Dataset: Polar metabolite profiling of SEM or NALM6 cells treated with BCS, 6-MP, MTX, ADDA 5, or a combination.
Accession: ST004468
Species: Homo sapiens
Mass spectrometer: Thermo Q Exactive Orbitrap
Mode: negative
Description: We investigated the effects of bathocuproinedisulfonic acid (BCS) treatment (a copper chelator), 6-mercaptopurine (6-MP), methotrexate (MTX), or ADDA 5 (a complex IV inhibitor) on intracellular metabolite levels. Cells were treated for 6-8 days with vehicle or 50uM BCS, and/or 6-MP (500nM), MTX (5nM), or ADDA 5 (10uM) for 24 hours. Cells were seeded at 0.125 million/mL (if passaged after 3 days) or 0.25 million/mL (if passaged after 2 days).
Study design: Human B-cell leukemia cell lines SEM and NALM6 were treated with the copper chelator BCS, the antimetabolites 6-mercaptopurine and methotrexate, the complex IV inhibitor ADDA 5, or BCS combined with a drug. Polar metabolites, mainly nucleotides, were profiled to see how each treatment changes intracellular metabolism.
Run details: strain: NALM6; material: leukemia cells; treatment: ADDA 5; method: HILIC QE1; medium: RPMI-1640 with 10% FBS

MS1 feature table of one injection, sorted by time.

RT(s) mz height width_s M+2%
512 208.046 5.4e5 6 -
512 102.020 5.3e5 13 -
512 85.004 5.2e5 13 -
512 207.014 4.9e5 8 -
512 168.985 4.8e5 15 -
512 172.026 4.4e5 11 -
512 95.980 4.3e5 8 -
512 164.056 4.3e5 8 -
512 112.004 4.2e5 8 -
512 144.030 4.2e5 10 -
514 229.977 2.8e6 3 -
514 74.025 2.0e6 11 -
514 104.035 1.9e6 10 -
514 146.018 1.3e6 15 -
514 122.025 9.5e5 15 -
514 168.012 6.8e5 13 -
514 160.025 6.1e5 13 -
514 110.991 5.8e5 15 -
514 177.040 5.4e5 13 -
514 86.025 4.7e5 15 -
516 182.010 7.0e6 13 -
516 165.041 4.6e6 15 -
517 351.058 7.3e6 3 -
517 214.049 5.7e6 10 -
517 257.982 5.4e6 3 18
517 385.063 5.3e6 3 -
517 169.992 5.2e6 13 -
517 396.999 5.0e6 3 5
517 182.059 4.9e6 11 -
517 305.052 4.4e6 3 -
517 106.996 3.9e6 15 -
517 374.042 3.8e6 3 -
517 573.032 3.7e6 3 1
517 154.015 3.5e6 15 -
517 123.999 3.4e6 15 -
517 321.047 3.2e6 3 -
517 247.046 3.2e6 3 -
517 229.977 3.1e6 3 -
517 406.009 3.0e6 3 -
517 391.033 2.9e6 3 -
517 393.049 2.9e6 3 -
517 323.063 2.8e6 3 -
517 168.043 2.5e6 8 -
517 331.073 2.4e6 3 -
517 431.077 2.4e6 3 -
517 435.079 2.2e6 3 -
517 550.119 2.1e6 3 -
517 244.059 2.0e6 4 -
517 409.044 1.8e6 3 13
517 261.073 1.7e6 3 -
517 138.986 1.6e6 13 -
517 390.082 1.5e6 3 -
517 155.993 1.5e6 13 -
517 409.099 1.5e6 3 -
517 381.982 1.5e6 3 -
517 366.068 1.4e6 3 -
517 344.061 1.4e6 3 -
517 335.017 1.2e6 3 -
517 253.003 1.2e6 4 -
517 294.084 1.2e6 4 -
517 174.041 1.1e6 11 -
517 353.009 1.1e6 3 -
517 262.018 1.1e6 4 -
517 292.068 1.1e6 3 -
517 349.042 1.0e6 4 -
517 126.020 1.0e6 15 -
517 109.041 9.8e5 15 -
517 169.014 9.8e5 15 -
517 185.987 9.4e5 13 -
517 339.058 9.4e5 4 -
517 390.037 9.4e5 3 -
517 278.999 9.2e5 4 -
517 265.057 9.0e5 4 -
517 152.989 9.0e5 15 -
517 363.038 8.9e5 4 -
517 389.035 8.8e5 4 -
517 255.233 8.5e5 3 -
517 426.938 8.1e5 4 -
517 327.034 7.9e5 3 -
517 142.015 7.8e5 15 -
517 534.959 7.5e5 4 -
517 392.053 7.5e5 4 -
517 234.992 7.3e5 4 -
517 347.043 7.2e5 4 -
517 589.027 7.1e5 3 -
517 405.068 7.0e5 4 -
517 259.046 6.8e5 3 -
517 245.031 6.8e5 4 -
517 275.042 6.7e5 3 -
517 365.037 6.5e5 4 -
517 287.041 6.4e5 4 -
517 134.047 6.2e5 8 -
517 293.177 6.1e5 4 -
517 334.077 6.0e5 4 -
517 137.025 6.0e5 13 -
517 389.014 6.0e5 4 -
517 364.992 6.0e5 3 -
517 233.030 6.0e5 3 -
517 413.067 6.0e5 4 -
517 153.031 5.8e5 15 -
517 374.086 5.7e5 4 -
517 295.067 5.7e5 3 -
517 317.033 5.6e5 4 -
517 353.993 5.5e5 4 -
517 427.055 5.4e5 3 -
517 335.965 5.3e5 4 -
517 210.983 5.3e5 13 -
517 123.009 5.3e5 6 -
517 283.265 5.2e5 4 -
517 383.048 5.2e5 5 -
517 382.965 5.0e5 4 -
517 302.052 5.0e5 3 -
517 361.023 4.9e5 4 -
517 276.073 4.9e5 3 -
517 329.112 4.8e5 11 -
517 293.052 4.8e5 4 -
517 260.994 4.8e5 4 -
517 291.073 4.7e5 4 -
517 229.986 4.7e5 4 -
517 124.041 4.6e5 6 -
517 183.007 4.6e5 6 -
517 300.049 4.6e5 4 -
517 408.048 4.5e5 4 -
517 408.060 4.3e5 4 -
517 531.977 4.3e5 5 -
517 136.033 4.3e5 15 -
517 489.071 4.2e5 4 -
517 248.041 4.2e5 4 -
524 506.059 3.8e6 2 -
524 277.057 2.9e6 3 -
524 257.982 2.6e6 4 -
524 435.079 2.4e6 2 -
524 306.986 2.3e6 2 -
524 309.019 2.2e6 3 -
524 261.073 1.4e6 8 -
524 475.068 1.3e6 4 -
524 320.063 1.0e6 5 -
524 305.052 8.7e5 3 -
524 364.992 5.6e5 5 -
529 75.009 7.3e6 6 -
529 307.065 6.3e6 3 4
529 431.078 5.3e6 3 3
529 367.053 5.2e6 3 -
529 105.019 4.7e6 6 -
529 257.982 4.5e6 4 13
529 475.067 4.1e6 3 6
529 277.057 3.7e6 3 -
529 306.986 3.7e6 3 8
529 155.993 2.6e6 10 -
529 89.025 2.5e6 6 -
529 375.038 2.3e6 4 -
529 391.034 2.2e6 3 -
529 339.960 2.2e6 3 -
529 309.019 2.2e6 3 -
529 102.056 1.9e6 5 -
529 112.988 1.8e6 11 -
529 320.063 1.8e6 4 -
529 261.073 1.7e6 4 -
529 190.036 1.5e6 11 -
529 305.052 1.4e6 4 -
529 323.063 1.4e6 4 -
529 177.029 1.4e6 10 -
529 366.971 1.2e6 3 -
529 396.999 1.1e6 4 -
529 146.018 1.1e6 11 -
529 321.047 1.1e6 4 -
529 74.025 1.0e6 10 -
529 251.024 9.9e5 3 -
529 113.025 9.7e5 10 -
529 385.063 9.5e5 9 -
529 138.986 9.5e5 10 -
529 100.041 9.0e5 10 -
529 175.018 9.0e5 8 -
529 255.234 8.9e5 3 -
529 129.031 8.6e5 11 -
529 152.989 8.3e5 10 -
529 294.084 8.1e5 4 -
529 174.041 8.1e5 8 -
529 157.014 8.0e5 11 -
529 335.063 7.9e5 4 -
529 413.067 7.8e5 4 -
529 208.986 7.8e5 10 -
529 137.036 7.8e5 11 -
529 197.003 7.7e5 10 -
529 331.072 7.6e5 4 -
529 166.015 7.6e5 10 -
529 558.066 7.6e5 4 -
529 170.010 7.5e5 10 -
529 109.041 7.4e5 11 -
529 525.038 7.0e5 4 -
529 366.068 6.7e5 4 -
529 409.099 6.7e5 4 -
529 114.020 6.6e5 11 -
529 364.992 6.3e5 3 -
529 124.041 6.2e5 10 -
529 247.046 6.0e5 4 -
529 153.031 6.0e5 10 -
529 168.013 5.7e5 11 -
529 152.036 5.7e5 10 -
529 98.025 5.5e5 11 -
529 686.123 5.4e5 4 -
529 259.058 5.4e5 4 -
529 290.991 5.3e5 4 -
529 200.998 5.2e5 10 -
529 292.068 5.0e5 4 -
529 167.005 4.9e5 8 -
529 261.062 4.8e5 4 -
529 172.025 4.7e5 10 -
529 302.052 4.5e5 4 -
529 142.015 4.5e5 5 -
529 283.265 4.2e5 4 -
530 88.988 1.8e6 10 -
530 88.004 1.7e6 10 -
530 103.004 9.8e5 8 -
530 85.005 5.5e5 8 -
530 83.025 4.8e5 8 -
532 367.053 5.6e6 6 -
532 99.009 3.5e6 11 -
532 96.970 2.7e6 10 -
532 85.030 1.8e6 10 -
532 383.048 1.3e6 5 -
532 163.025 1.2e6 10 -
532 83.014 1.2e6 8 -
532 71.014 9.5e5 10 -
532 244.060 8.8e5 4 -
532 130.015 7.9e5 8 -
532 118.999 7.8e5 8 -
532 337.042 7.3e5 5 -
532 72.993 7.2e5 10 -
532 133.014 5.4e5 8 -
533 435.079 7.2e6 4 -
533 171.007 6.5e6 10 -
533 111.009 4.6e6 10 -
533 391.034 4.3e6 4 -
533 506.059 4.2e6 5 -
533 431.078 4.1e6 4 -
533 306.986 3.6e6 4 -
533 475.067 3.2e6 5 -
533 123.999 3.0e6 11 -
533 165.041 2.9e6 6 -
533 307.065 2.3e6 5 -
533 110.025 2.2e6 10 -
533 106.996 2.2e6 6 -
533 277.057 1.7e6 5 -
533 381.982 1.6e6 5 -
533 117.019 1.5e6 10 -
533 126.020 1.3e6 11 -
533 390.038 1.1e6 5 -
533 309.019 1.0e6 5 -
533 122.025 8.3e5 10 -
533 363.035 7.3e5 5 -
533 366.971 7.0e5 5 -
533 291.084 6.7e5 5 -
533 255.233 6.0e5 4 -
533 259.985 6.0e5 4 -
533 144.030 5.4e5 10 -
533 134.047 5.3e5 10 -
533 374.042 5.2e5 4 -
533 425.004 4.8e5 4 -
533 160.041 4.5e5 10 -
535 275.041 8.6e5 5 -
535 248.969 6.7e5 5 -
543 138.020 4.0e6 16 -
543 132.030 1.9e6 8 -
543 144.030 8.1e5 11 -
545 94.981 7.4e6 10 -
545 390.037 6.9e6 14 -
545 306.986 6.5e6 4 10
545 257.982 6.0e6 4 19
545 115.004 4.8e6 13 -
545 385.063 4.2e6 4 -
545 213.982 3.9e6 13 -
545 426.023 3.8e6 4 6
545 169.992 3.4e6 13 -
545 381.982 2.4e6 4 -
545 88.988 2.2e6 11 -
545 126.020 2.1e6 13 -
545 277.057 2.0e6 4 -
545 375.038 1.9e6 4 -
545 248.969 1.9e6 4 -
545 275.041 1.9e6 4 -
545 274.057 1.8e6 4 -
545 458.041 1.4e6 4 -
545 320.063 1.4e6 4 -
545 335.017 1.3e6 4 -
545 531.988 1.3e6 4 -
545 411.049 1.3e6 14 -
545 255.233 1.1e6 4 -
545 305.052 1.1e6 4 -
545 249.062 1.1e6 4 -
545 313.045 1.1e6 4 -
545 337.042 1.1e6 4 -
545 302.052 1.0e6 6 -
545 363.037 1.0e6 4 -
545 364.992 9.4e5 4 -
545 321.047 9.3e5 4 -
545 265.057 8.8e5 4 -
545 109.041 8.3e5 16 -
545 276.073 8.3e5 4 -
545 361.040 8.1e5 4 -
545 393.050 8.0e5 4 -
545 137.036 7.6e5 11 -
545 335.063 7.1e5 4 -
545 379.033 7.0e5 4 -
545 291.084 7.0e5 4 -
545 381.049 6.9e5 4 -
545 586.993 6.8e5 4 -
545 134.047 6.5e5 11 -
545 377.018 6.1e5 4 -
545 369.004 6.1e5 4 -
545 374.042 6.0e5 4 -
545 319.032 5.6e5 8 -
545 429.059 5.6e5 16 -
545 364.070 5.5e5 4 -
545 276.988 5.5e5 4 -
545 290.991 5.4e5 4 -
545 502.982 5.4e5 16 -
545 426.940 5.0e5 4 -
545 261.073 5.0e5 4 -
545 432.081 4.8e5 4 -
545 406.032 4.7e5 4 -
545 382.966 4.7e5 4 -
545 293.176 4.7e5 4 -
545 168.984 4.6e5 10 -
545 374.087 4.6e5 4 -
545 299.039 4.6e5 4 -
545 177.041 4.5e5 6 -
545 457.057 4.5e5 4 -
545 350.976 4.4e5 8 -
545 323.063 4.4e5 10 -
545 291.019 4.4e5 4 -
545 309.019 4.3e5 5 -
545 295.970 4.2e5 4 -
545 229.977 4.2e5 4 -
548 105.019 5.8e6 13 -
548 83.014 4.9e6 8 -
548 182.010 4.1e6 13 -
548 426.058 3.9e6 14 -
548 302.534 2.9e6 4 -
548 339.058 1.9e6 6 -
548 190.036 1.8e6 10 -
548 423.040 1.6e6 16 -
548 136.040 1.6e6 11 -
548 88.004 1.5e6 11 -
548 366.971 1.4e6 3 -
548 405.030 1.4e6 6 -
548 146.018 1.3e6 11 -
548 112.988 1.3e6 11 -
548 281.028 1.1e6 4 -
548 341.073 1.1e6 13 -
548 343.029 1.1e6 11 -
548 129.030 1.1e6 10 -
548 122.025 1.0e6 11 -
548 566.114 8.6e5 8 -
548 74.025 8.4e5 11 -
548 365.054 8.2e5 6 -
548 166.015 8.0e5 10 -
548 347.043 7.8e5 4 -
548 584.125 7.5e5 4 -
548 85.004 6.6e5 11 -
548 86.025 6.5e5 10 -
548 267.073 5.8e5 5 -
548 251.018 5.8e5 7 -
548 110.991 5.8e5 10 -
548 98.025 5.7e5 11 -
548 366.068 5.4e5 5 -
548 283.265 4.8e5 5 -
548 613.142 4.7e5 11 -
548 275.014 4.4e5 8 -
548 322.981 4.3e5 5 -
548 261.062 4.1e5 5 -
550 89.025 6.9e6 8 -
550 71.014 4.3e6 6 -
550 119.035 3.1e6 11 -
550 142.999 3.0e6 11 -
550 130.999 2.7e6 5 -
550 88.012 2.7e6 5 -
550 80.965 1.4e6 10 -
550 86.001 1.4e6 5 -
550 207.015 1.1e6 5 -
550 133.014 9.9e5 11 -
550 211.035 6.9e5 5 -
550 72.993 6.5e5 11 -
550 83.025 5.5e5 10 -
550 174.013 4.6e5 11 -
551 361.019 7.9e5 10 -
554 129.025 7.1e5 3 -
556 277.944 4.6e6 8 -
556 520.992 4.4e5 8 -
558 146.022 2.9e6 6 -
558 144.007 1.5e6 8 -
558 128.012 9.9e5 6 -
558 180.028 7.1e5 8 -
562 191.010 6.1e5 8 -
564 390.037 7.3e6 3 -
564 368.009 7.2e6 3 4
564 94.981 5.0e6 10 -
564 426.058 4.8e6 3 -
564 89.024 4.6e6 7 -
564 100.041 4.6e6 11 -
